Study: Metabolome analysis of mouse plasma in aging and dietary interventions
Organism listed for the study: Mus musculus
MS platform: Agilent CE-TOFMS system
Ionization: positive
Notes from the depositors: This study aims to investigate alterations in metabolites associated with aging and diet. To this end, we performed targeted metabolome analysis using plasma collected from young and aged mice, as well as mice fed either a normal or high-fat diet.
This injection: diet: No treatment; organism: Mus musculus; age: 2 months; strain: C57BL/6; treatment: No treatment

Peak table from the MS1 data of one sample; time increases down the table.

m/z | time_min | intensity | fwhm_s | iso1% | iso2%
66.615 | 17.96 | 4.9e3 | 5 | - | -
369.302 | 17.96 | 4.7e3 | 50 | - | -
66.160 | 17.97 | 1.3e4 | 9 | - | -
64.019 | 17.99 | 3.4e3 | 7 | - | -
107.069 | 18.00 | 3.7e3 | 9 | - | -
83.149 | 18.00 | 2.9e3 | 19 | - | -
66.211 | 18.04 | 8.5e3 | 4 | - | -
288.263 | 18.04 | 6.8e3 | 55 | 25 | -
151.089 | 18.04 | 4.2e3 | 27 | - | -
107.073 | 18.04 | 3.5e3 | 7 | - | -
425.220 | 18.05 | 6.8e3 | 14 | - | -
66.757 | 18.07 | 4.0e3 | 5 | - | -
117.010 | 18.09 | 3.0e3 | 8 | - | -
66.230 | 18.10 | 8.5e3 | 11 | - | -
68.023 | 18.10 | 4.0e3 | 11 | - | -
65.996 | 18.12 | 8.8e3 | 4 | - | -
64.016 | 18.12 | 3.5e3 | 20 | - | -
376.235 | 18.14 | 5.0e3 | 7 | - | -
135.002 | 18.14 | 4.9e3 | 9 | - | -
107.073 | 18.14 | 3.9e3 | 8 | - | -
97.171 | 18.16 | 6.0e3 | 78 | - | -
97.211 | 18.16 | 3.6e3 | 4 | - | -
297.239 | 18.16 | 2.8e3 | 29 | - | -
165.059 | 18.17 | 3.6e3 | 6 | - | -
66.296 | 18.18 | 7.2e3 | 5 | - | -
68.996 | 18.19 | 5.3e3 | 7 | - | -
66.728 | 18.19 | 4.1e3 | 8 | - | -
67.021 | 18.19 | 3.2e3 | 5 | - | -
93.052 | 18.19 | 2.7e3 | 27 | - | -
377.330 | 18.20 | 3.4e3 | 292 | - | -
55.037 | 18.21 | 1.1e4 | 48 | - | -
425.213 | 18.22 | 7.1e3 | 36 | 25 | -
87.080 | 18.22 | 2.8e3 | 35 | - | -
68.017 | 18.25 | 4.0e3 | 8 | - | -
107.069 | 18.25 | 3.7e3 | 19 | - | -
66.860 | 18.26 | 3.6e3 | 4 | - | -
66.530 | 18.31 | 5.4e3 | 5 | - | -
116.996 | 18.31 | 5.2e3 | 19 | - | -
69.000 | 18.32 | 5.2e3 | 11 | - | -
257.148 | 18.34 | 9.5e3 | 6 | - | -
140.071 | 18.34 | 7.4e3 | 8 | - | -
66.691 | 18.34 | 4.1e3 | 3 | - | -
66.348 | 18.36 | 6.5e3 | 6 | - | -
274.163 | 18.36 | 6.3e3 | 9 | - | -
182.033 | 18.37 | 3.6e3 | 35 | - | -
153.030 | 18.39 | 6.3e3 | 45 | - | -
162.991 | 18.39 | 5.6e3 | 5 | - | -
165.063 | 18.39 | 4.4e3 | 12 | - | -
93.049 | 18.39 | 3.2e3 | 27 | - | -
68.022 | 18.40 | 4.3e3 | 10 | - | -
66.277 | 18.41 | 7.0e3 | 5 | - | -
66.230 | 18.45 | 8.3e3 | 5 | - | -
87.081 | 18.48 | 2.7e3 | 5 | - | -
66.024 | 18.50 | 8.9e3 | 4 | - | -
175.108 | 18.51 | 3.4e3 | 7 | - | -
66.681 | 18.52 | 4.3e3 | 5 | - | -
83.149 | 18.55 | 2.8e3 | 5 | - | -
65.972 | 18.56 | 9.4e3 | 3 | - | -
67.025 | 18.56 | 3.2e3 | 6 | - | -
66.521 | 18.57 | 5.3e3 | 3 | - | -
64.980 | 18.57 | 2.7e3 | 6 | - | -
66.352 | 18.59 | 6.4e3 | 7 | - | -
162.990 | 18.59 | 4.0e3 | 7 | - | -
67.389 | 18.59 | 2.6e3 | 5 | - | -
116.986 | 18.60 | 4.8e3 | 15 | - | -
151.095 | 18.60 | 3.7e3 | 6 | - | -
66.314 | 18.62 | 7.0e3 | 5 | - | -
107.072 | 18.64 | 3.7e3 | 27 | - | -
135.022 | 18.67 | 2.8e3 | 7 | - | -
116.996 | 18.70 | 6.0e3 | 9 | - | -
162.991 | 18.70 | 4.3e3 | 5 | - | -
135.002 | 18.72 | 5.1e3 | 11 | - | -
425.220 | 18.74 | 6.3e3 | 9 | - | -
68.072 | 18.74 | 2.7e3 | 11 | - | -
66.413 | 18.75 | 5.8e3 | 5 | - | -
182.033 | 18.75 | 2.9e3 | 7 | - | -
134.045 | 18.78 | 5.2e3 | 7 | - | -
65.996 | 18.79 | 8.6e3 | 6 | - | -
87.080 | 18.79 | 2.7e3 | 4 | - | -
144.100 | 18.81 | 9.6e3 | 5 | 14 | -
66.253 | 18.81 | 7.7e3 | 4 | - | -
288.255 | 18.81 | 6.1e3 | 4 | - | -
66.597 | 18.81 | 4.8e3 | 7 | - | -
66.978 | 18.84 | 3.1e3 | 4 | - | -
297.239 | 18.84 | 2.7e3 | 13 | - | -
118.087 | 18.86 | 3.5e3 | 5 | - | -
67.266 | 18.86 | 2.7e3 | 5 | - | -
151.095 | 18.87 | 3.8e3 | 25 | - | -
457.353 | 18.87 | 3.2e3 | 49 | - | -
69.000 | 18.89 | 5.3e3 | 22 | - | -
219.055 | 18.90 | 6.3e3 | 234 | - | -
385.291 | 18.90 | 2.7e3 | 13 | - | -
134.997 | 18.91 | 6.3e3 | 33 | - | -
162.991 | 18.91 | 4.8e3 | 84 | 21 | 54
165.063 | 18.91 | 4.3e3 | 47 | - | -
182.038 | 18.91 | 2.8e3 | 11 | - | -
153.030 | 18.92 | 6.6e3 | 35 | - | -
68.019 | 18.95 | 4.4e3 | 15 | - | -
83.149 | 18.96 | 2.9e3 | 11 | - | -
457.353 | 18.97 | 3.2e3 | 49 | - | -
214.051 | 18.98 | 1.0e4 | 9 | 15 | -
427.093 | 18.98 | 4.4e3 | 9 | - | -
66.681 | 18.98 | 4.2e3 | 6 | - | -
51.106 | 18.98 | 2.7e3 | 69 | - | -
66.024 | 18.99 | 8.9e3 | 7 | - | -
66.230 | 18.99 | 8.1e3 | 8 | - | -
427.101 | 18.99 | 4.5e3 | 9 | - | -
66.710 | 18.99 | 4.2e3 | 4 | - | -
68.021 | 18.99 | 3.8e3 | 7 | - | -
425.220 | 19.02 | 6.8e3 | 5 | - | -
107.069 | 19.04 | 3.9e3 | 10 | - | -
64.985 | 19.09 | 2.8e3 | 3 | - | -
65.817 | 19.10 | 1.3e4 | 5 | - | -
84.961 | 19.16 | 3.1e3 | 18 | - | -
153.030 | 19.17 | 6.8e3 | 50 | - | -
66.361 | 19.18 | 6.3e3 | 7 | - | -
65.837 | 19.21 | 1.1e4 | 7 | - | -
97.171 | 19.21 | 7.3e3 | 9 | - | -
158.107 | 19.21 | 5.2e3 | 3 | - | -
97.211 | 19.21 | 4.9e3 | 3 | - | -
66.978 | 19.21 | 3.3e3 | 6 | - | -
68.077 | 19.21 | 3.0e3 | 6 | - | -
297.239 | 19.21 | 2.9e3 | 12 | - | -
457.346 | 19.21 | 2.8e3 | 6 | - | -
93.049 | 19.22 | 2.9e3 | 7 | - | -
67.162 | 19.25 | 3.4e3 | 6 | - | -
425.220 | 19.26 | 6.8e3 | 11 | - | -
117.009 | 19.26 | 2.8e3 | 10 | - | -
182.033 | 19.27 | 3.2e3 | 23 | - | -
55.037 | 19.28 | 1.1e4 | 67 | - | -
64.017 | 19.28 | 4.1e3 | 111 | - | -
67.025 | 19.28 | 3.1e3 | 4 | - | -
66.427 | 19.29 | 5.8e3 | 6 | - | -
68.069 | 19.29 | 3.0e3 | 5 | - | -
116.986 | 19.36 | 4.9e3 | 11 | - | -
66.230 | 19.37 | 8.4e3 | 8 | - | -
297.245 | 19.38 | 2.9e3 | 27 | - | -
107.069 | 19.40 | 4.1e3 | 23 | - | -
457.354 | 19.40 | 2.8e3 | 17 | - | -
87.081 | 19.41 | 2.9e3 | 56 | - | -
66.634 | 19.44 | 4.5e3 | 6 | - | -
66.181 | 19.45 | 1.3e4 | 6 | - | -
66.719 | 19.45 | 4.2e3 | 6 | - | -
297.240 | 19.45 | 2.7e3 | 5 | - | -
183.216 | 19.50 | 2.7e3 | 6 | - | -
68.022 | 19.51 | 4.1e3 | 7 | - | -
97.173 | 19.54 | 3.8e3 | 4 | - | -
204.032 | 19.54 | 3.1e3 | 7 | - | -
66.024 | 19.56 | 8.9e3 | 3 | - | -
134.997 | 19.57 | 6.0e3 | 27 | - | -
66.029 | 19.60 | 8.8e3 | 4 | - | -
67.200 | 19.60 | 3.1e3 | 10 | - | -
64.975 | 19.61 | 2.8e3 | 13 | - | -
66.296 | 19.62 | 7.3e3 | 5 | - | -
425.213 | 19.64 | 6.7e3 | 26 | - | -
66.822 | 19.64 | 3.6e3 | 5 | - | -
65.855 | 19.65 | 1.1e4 | 5 | - | -
93.052 | 19.65 | 2.7e3 | 23 | - | -
66.230 | 19.66 | 8.5e3 | 5 | - | -
66.160 | 19.67 | 1.3e4 | 4 | - | -
66.728 | 19.67 | 4.2e3 | 5 | - | -
97.172 | 19.69 | 5.9e3 | 39 | - | -
132.066 | 19.70 | 1.1e4 | 7 | - | -
66.719 | 19.70 | 4.1e3 | 6 | - | -
69.000 | 19.71 | 5.4e3 | 8 | - | -
68.017 | 19.71 | 4.2e3 | 9 | - | -
66.705 | 19.74 | 4.2e3 | 7 | - | -
107.072 | 19.76 | 3.8e3 | 25 | - | -
117.009 | 19.77 | 3.0e3 | 11 | - | -
116.986 | 19.78 | 4.8e3 | 12 | - | -
134.997 | 19.78 | 4.8e3 | 5 | - | -
135.024 | 19.78 | 3.0e3 | 5 | - | -
151.095 | 19.81 | 3.5e3 | 11 | - | -
151.089 | 19.82 | 3.7e3 | 9 | - | -
64.980 | 19.82 | 2.8e3 | 4 | - | -
68.072 | 19.82 | 2.7e3 | 5 | - | -
83.149 | 19.84 | 2.8e3 | 15 | - | -
66.526 | 19.87 | 5.1e3 | 5 | - | -
66.662 | 19.88 | 4.4e3 | 6 | - | -
68.067 | 19.88 | 2.8e3 | 3 | - | -
67.025 | 19.92 | 3.5e3 | 11 | - | -
67.219 | 19.92 | 2.9e3 | 6 | - | -
116.996 | 19.94 | 5.4e3 | 7 | - | -
307.086 | 19.94 | 4.3e3 | 8 | 25 | -
135.002 | 19.95 | 5.7e3 | 8 | - | -
97.202 | 19.95 | 2.7e3 | 5 | - | -
297.239 | 19.96 | 2.7e3 | 17 | - | -
68.023 | 19.97 | 3.8e3 | 4 | - | -
66.898 | 19.97 | 3.5e3 | 8 | - | -
425.220 | 19.98 | 6.8e3 | 11 | - | -
66.436 | 19.98 | 5.8e3 | 4 | - | -
66.978 | 19.98 | 3.4e3 | 5 | - | -
413.324 | 20.02 | 3.8e3 | 139 | - | -
64.979 | 20.02 | 2.7e3 | 5 | - | -
68.017 | 20.04 | 4.2e3 | 11 | - | -
66.724 | 20.05 | 4.1e3 | 8 | - | -
151.088 | 20.06 | 3.9e3 | 12 | - | -
151.095 | 20.08 | 3.9e3 | 9 | - | -
64.019 | 20.08 | 3.8e3 | 15 | - | -
66.945 | 20.08 | 3.2e3 | 5 | - | -
